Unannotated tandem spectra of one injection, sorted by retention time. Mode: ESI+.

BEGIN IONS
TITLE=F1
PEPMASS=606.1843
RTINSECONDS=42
191.040 190
200.040 195
264.070 442
272.066 352
273.070 132
321.045 168
353.092 631
362.097 999
365.112 249
435.123 146
END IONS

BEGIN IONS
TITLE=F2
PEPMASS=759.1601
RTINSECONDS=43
279.035 477
321.050 762
417.050 416
435.058 644
436.064 125
437.048 164
483.099 999
484.104 98
603.148 524
604.157 95
END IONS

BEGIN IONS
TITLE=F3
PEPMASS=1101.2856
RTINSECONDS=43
365.104 80
417.051 133
435.054 208
437.049 68
483.107 161
603.145 999
604.141 131
723.192 136
759.157 473
761.178 105
END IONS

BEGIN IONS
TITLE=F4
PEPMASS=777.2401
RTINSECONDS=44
264.079 126
277.002 190
337.021 157
353.090 323
362.099 999
365.100 182
397.039 178
433.020 419
435.123 825
492.108 128
END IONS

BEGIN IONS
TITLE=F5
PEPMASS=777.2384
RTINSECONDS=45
277.003 295
295.009 134
321.052 138
362.094 999
397.039 346
415.054 118
433.016 422
435.019 139
435.124 675
436.127 195
END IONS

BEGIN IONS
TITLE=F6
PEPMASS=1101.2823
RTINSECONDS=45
417.050 161
435.061 240
483.100 360
543.118 175
603.145 999
604.147 227
723.180 170
759.162 405
760.172 123
761.154 306
END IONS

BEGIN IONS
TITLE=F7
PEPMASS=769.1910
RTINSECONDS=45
279.038 196
321.043 244
365.105 200
366.108 214
393.070 138
425.060 147
427.074 604
483.097 999
484.101 155
622.031 159
END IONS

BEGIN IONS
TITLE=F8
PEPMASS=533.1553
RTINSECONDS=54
191.044 98
261.030 122
263.059 311
272.067 365
279.040 120
281.072 181
332.087 108
353.096 363
362.095 999
363.091 121
END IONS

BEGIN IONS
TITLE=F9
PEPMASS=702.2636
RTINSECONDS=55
145.050 106
163.060 472
272.066 145
281.071 55
325.114 121
343.123 75
353.089 146
362.097 999
363.099 66
365.107 361
END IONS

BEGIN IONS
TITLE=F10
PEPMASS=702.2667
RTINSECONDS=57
85.029 107
145.049 99
163.060 635
281.071 85
325.116 68
343.119 130
353.090 316
362.097 999
363.100 84
365.105 347
END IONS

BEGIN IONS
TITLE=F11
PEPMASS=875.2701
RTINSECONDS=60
245.064 90
362.097 999
365.109 274
366.113 77
406.026 82
440.909 72
443.053 75
478.114 92
520.027 73
680.972 75
END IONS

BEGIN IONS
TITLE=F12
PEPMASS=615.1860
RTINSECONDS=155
279.089 40
301.073 159
302.069 46
337.105 999
338.108 202
END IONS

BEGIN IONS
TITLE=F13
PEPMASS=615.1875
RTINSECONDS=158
301.075 198
331.948 61
332.049 70
337.102 999
338.110 292
349.053 68
443.007 74
445.032 60
509.026 84
532.517 63
END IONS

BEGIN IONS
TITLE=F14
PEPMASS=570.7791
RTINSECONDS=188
110.073 999
129.104 394
153.100 218
156.078 796
211.144 298
258.145 254
352.156 246
353.216 249
371.229 386
468.280 252
END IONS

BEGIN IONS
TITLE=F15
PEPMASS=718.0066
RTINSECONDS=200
110.073 304
156.078 713
183.150 869
211.142 526
215.138 999
280.166 175
298.174 477
636.967 308
637.300 328
637.635 303
END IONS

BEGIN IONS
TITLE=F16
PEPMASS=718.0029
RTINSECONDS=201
110.071 471
156.077 696
183.149 999
201.105 378
211.144 704
215.138 889
298.174 517
371.233 582
636.964 554
668.398 444
END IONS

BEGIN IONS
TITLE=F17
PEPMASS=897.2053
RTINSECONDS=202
116.070 310
187.107 523
211.144 365
240.133 615
295.140 354
353.219 347
371.230 999
556.276 313
868.195 503
897.207 574
END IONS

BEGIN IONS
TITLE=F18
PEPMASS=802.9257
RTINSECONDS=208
198.125 121
226.120 892
248.126 114
294.182 114
328.149 125
345.176 999
436.248 118
581.271 123
598.303 115
709.342 122
END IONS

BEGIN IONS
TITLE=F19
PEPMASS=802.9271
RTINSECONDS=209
183.148 130
198.125 247
226.119 367
248.130 179
257.124 134
327.170 135
328.164 103
345.175 999
346.180 209
709.353 96
END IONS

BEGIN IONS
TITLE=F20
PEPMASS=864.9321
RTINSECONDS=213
116.072 363
157.096 218
183.149 521
211.147 686
215.140 999
216.140 216
243.134 271
298.175 554
313.151 192
804.407 286
END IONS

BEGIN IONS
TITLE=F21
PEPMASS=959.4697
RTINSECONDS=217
171.111 57
183.151 236
189.124 82
211.145 219
286.176 999
287.178 96
385.248 45
858.905 52
859.911 45
END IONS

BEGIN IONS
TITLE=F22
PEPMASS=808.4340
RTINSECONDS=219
169.134 574
205.115 577
211.146 561
230.113 723
280.167 887
448.237 617
476.234 714
572.329 490
578.269 721
691.351 999
END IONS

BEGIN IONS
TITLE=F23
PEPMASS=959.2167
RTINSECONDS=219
183.152 119
189.121 79
211.146 158
286.175 999
287.175 116
385.240 53
646.912 41
830.387 42
858.420 47
END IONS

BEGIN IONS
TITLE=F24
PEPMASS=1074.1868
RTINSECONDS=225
183.150 256
189.120 50
211.143 209
286.175 999
287.181 306
385.245 136
940.098 151
978.816 76
979.130 56
979.456 90
END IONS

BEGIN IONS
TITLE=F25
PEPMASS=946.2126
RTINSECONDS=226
201.087 257
226.120 486
354.175 614
414.233 999
453.241 370
614.357 242
663.413 366
805.992 285
806.473 237
873.556 215
END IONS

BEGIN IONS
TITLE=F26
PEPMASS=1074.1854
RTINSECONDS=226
138.054 192
183.149 96
204.088 216
211.146 194
274.092 137
286.174 999
287.176 235
292.097 114
366.136 206
372.145 145
END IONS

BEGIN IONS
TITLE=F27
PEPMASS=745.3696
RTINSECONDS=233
183.151 269
203.074 89
211.145 266
212.148 153
242.075 106
282.184 88
286.176 999
287.181 123
509.266 105
633.259 111
END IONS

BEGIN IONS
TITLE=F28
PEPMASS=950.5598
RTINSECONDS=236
226.118 292
233.132 356
234.131 206
261.124 999
376.187 952
663.404 333
712.942 236
762.472 308
762.974 341
950.552 388
END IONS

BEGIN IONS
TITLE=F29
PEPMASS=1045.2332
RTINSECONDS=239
243.109 999
372.151 897
426.235 554
485.234 710
572.326 390
598.319 482
782.909 405
784.942 467
785.439 479
862.481 617
END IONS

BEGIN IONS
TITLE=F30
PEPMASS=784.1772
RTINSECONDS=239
169.135 416
183.150 560
205.118 681
211.144 392
243.108 999
252.108 506
280.167 644
372.152 736
448.231 410
485.233 532
END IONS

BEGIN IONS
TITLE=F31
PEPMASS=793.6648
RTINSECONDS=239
110.073 226
132.077 467
183.149 340
209.056 249
211.144 300
226.081 381
243.108 999
244.113 238
372.151 660
783.072 195
END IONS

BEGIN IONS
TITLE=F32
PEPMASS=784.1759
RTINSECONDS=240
110.072 532
183.152 688
205.117 708
211.142 546
226.082 922
243.108 999
252.110 827
280.168 830
372.152 685
485.232 666
END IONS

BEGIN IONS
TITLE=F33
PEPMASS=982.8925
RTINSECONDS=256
147.077 209
211.146 114
226.116 161
227.099 103
244.130 999
245.134 244
354.174 222
504.246 439
505.246 118
552.308 106
END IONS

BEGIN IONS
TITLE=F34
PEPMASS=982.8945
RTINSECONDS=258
183.154 86
227.102 66
244.129 999
245.131 100
323.170 71
354.180 83
436.256 80
453.249 107
504.244 311
505.248 127
END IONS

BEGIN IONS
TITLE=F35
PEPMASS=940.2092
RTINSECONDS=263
211.147 325
228.137 191
233.129 717
261.122 999
354.175 507
376.188 933
377.185 237
453.245 254
475.251 177
782.124 286
END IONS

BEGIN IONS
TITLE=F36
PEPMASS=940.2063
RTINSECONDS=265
183.149 171
226.118 307
233.129 476
261.122 999
279.135 172
299.171 194
323.168 326
354.178 527
376.189 724
453.248 256
END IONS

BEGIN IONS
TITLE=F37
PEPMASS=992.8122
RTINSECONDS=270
169.132 936
197.127 999
205.118 634
280.166 815
325.187 609
426.234 802
572.328 790
721.464 646
729.402 685
862.480 864
END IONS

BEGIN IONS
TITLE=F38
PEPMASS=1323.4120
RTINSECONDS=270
169.134 182
197.129 149
325.188 142
424.259 119
495.291 213
509.302 118
608.373 158
622.387 133
721.470 149
1323.407 999
END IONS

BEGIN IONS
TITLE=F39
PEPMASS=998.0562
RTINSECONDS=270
110.072 287
197.130 999
211.143 331
298.175 416
325.190 319
608.373 362
622.393 386
721.458 362
834.533 285
998.058 454
END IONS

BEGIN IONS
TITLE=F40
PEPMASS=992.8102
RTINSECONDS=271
136.076 606
169.134 810
197.127 999
205.117 603
280.166 889
426.237 611
572.328 629
608.373 799
729.402 689
862.478 725
END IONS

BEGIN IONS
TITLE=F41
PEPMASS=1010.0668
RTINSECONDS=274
169.132 759
197.125 613
205.117 603
280.164 549
325.189 999
396.223 497
426.240 522
509.306 420
572.328 543
622.390 447
END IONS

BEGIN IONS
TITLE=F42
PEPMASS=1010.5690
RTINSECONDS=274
169.134 999
197.128 736
205.118 532
230.112 522
280.165 659
325.185 967
396.223 497
426.232 516
509.309 767
622.391 479
END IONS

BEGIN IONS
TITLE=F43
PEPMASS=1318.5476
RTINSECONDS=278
226.120 603
280.167 527
300.169 999
354.178 921
426.237 674
453.245 533
468.262 921
552.316 519
1143.655 999
1144.657 856
END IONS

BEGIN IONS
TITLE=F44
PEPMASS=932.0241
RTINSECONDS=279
110.071 422
183.150 999
211.145 850
226.118 702
245.129 512
326.207 494
484.785 421
507.228 465
640.375 613
753.441 495
END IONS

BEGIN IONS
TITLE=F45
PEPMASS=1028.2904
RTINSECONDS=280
169.135 294
183.149 411
226.119 940
243.145 370
323.175 352
354.177 999
355.178 346
889.526 409
890.024 386
905.490 437
END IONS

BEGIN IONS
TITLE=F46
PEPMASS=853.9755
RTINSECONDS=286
110.073 493
183.150 313
211.143 999
217.133 571
226.120 830
245.129 781
328.170 464
339.203 325
507.222 469
815.781 335
END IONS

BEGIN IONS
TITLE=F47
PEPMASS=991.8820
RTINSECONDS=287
183.148 340
198.129 178
211.143 171
226.120 932
257.124 156
323.172 305
327.161 189
345.176 999
346.178 253
436.250 419
END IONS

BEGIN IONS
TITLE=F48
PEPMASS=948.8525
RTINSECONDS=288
185.092 283
211.147 382
226.120 342
245.131 421
268.128 999
286.141 616
287.143 247
371.230 433
381.209 299
399.218 413
END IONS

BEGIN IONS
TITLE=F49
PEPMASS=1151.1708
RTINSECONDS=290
169.097 383
183.148 333
204.086 310
211.146 689
226.116 999
233.128 317
244.165 320
323.173 315
340.159 342
566.326 439
END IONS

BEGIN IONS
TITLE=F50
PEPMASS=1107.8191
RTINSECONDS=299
138.056 171
183.149 317
204.083 170
211.143 242
226.119 999
245.131 162
339.205 176
345.175 743
366.141 172
436.258 297
END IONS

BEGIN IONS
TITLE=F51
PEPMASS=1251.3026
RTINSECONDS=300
198.123 233
211.143 183
226.119 387
323.173 239
345.176 270
438.235 999
439.236 366
552.314 165
624.364 228
1059.629 180
END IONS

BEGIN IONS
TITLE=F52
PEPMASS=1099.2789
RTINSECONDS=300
169.134 350
171.148 271
183.149 260
198.124 205
199.143 273
211.143 426
226.118 999
323.172 289
511.287 216
624.375 179
END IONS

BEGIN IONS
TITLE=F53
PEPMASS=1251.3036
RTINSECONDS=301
138.056 221
198.126 215
226.118 907
268.164 322
327.162 183
436.259 402
438.232 999
511.286 273
624.362 198
1059.615 199
END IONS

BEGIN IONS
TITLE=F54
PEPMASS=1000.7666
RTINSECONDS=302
138.055 202
169.134 206
183.148 512
198.124 216
204.087 198
211.145 545
226.118 999
323.174 302
436.258 260
624.370 177
END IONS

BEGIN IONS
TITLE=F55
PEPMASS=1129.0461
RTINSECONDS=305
183.149 394
211.143 334
226.117 999
245.131 178
323.169 323
354.176 236
366.138 220
436.260 220
507.219 184
624.365 194
END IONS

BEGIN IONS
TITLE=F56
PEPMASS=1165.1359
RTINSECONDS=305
183.150 369
198.123 208
211.142 269
226.119 999
323.170 214
345.178 470
436.254 437
453.244 192
640.374 200
697.364 183
END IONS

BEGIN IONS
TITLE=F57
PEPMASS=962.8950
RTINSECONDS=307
115.086 183
169.135 213
183.150 374
197.134 170
198.125 185
211.143 536
226.118 999
323.171 238
354.180 177
511.285 254
END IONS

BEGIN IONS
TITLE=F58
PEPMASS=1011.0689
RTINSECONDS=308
115.089 195
136.075 238
183.148 541
198.122 202
211.142 388
226.119 999
323.172 159
324.229 165
436.257 367
598.304 151
END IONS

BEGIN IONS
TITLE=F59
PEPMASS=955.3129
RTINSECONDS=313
110.073 210
183.150 644
198.121 362
211.146 402
226.120 999
245.128 235
282.184 253
323.172 383
327.162 218
339.202 215
END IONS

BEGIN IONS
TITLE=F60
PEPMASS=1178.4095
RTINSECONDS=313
169.098 300
183.149 420
197.129 278
198.125 272
211.143 486
226.119 999
363.167 240
410.238 386
436.256 594
624.373 291
END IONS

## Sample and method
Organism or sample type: Homo sapiens
Mass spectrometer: maXis
Study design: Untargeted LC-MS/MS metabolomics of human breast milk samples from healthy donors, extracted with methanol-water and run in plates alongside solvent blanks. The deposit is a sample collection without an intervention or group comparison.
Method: positive ESI, C18 RP-UPLC, maXis Impact, 10 uL injection
Material: breast milk
Extract: methanol-water (4:1)
Clinical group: healthy
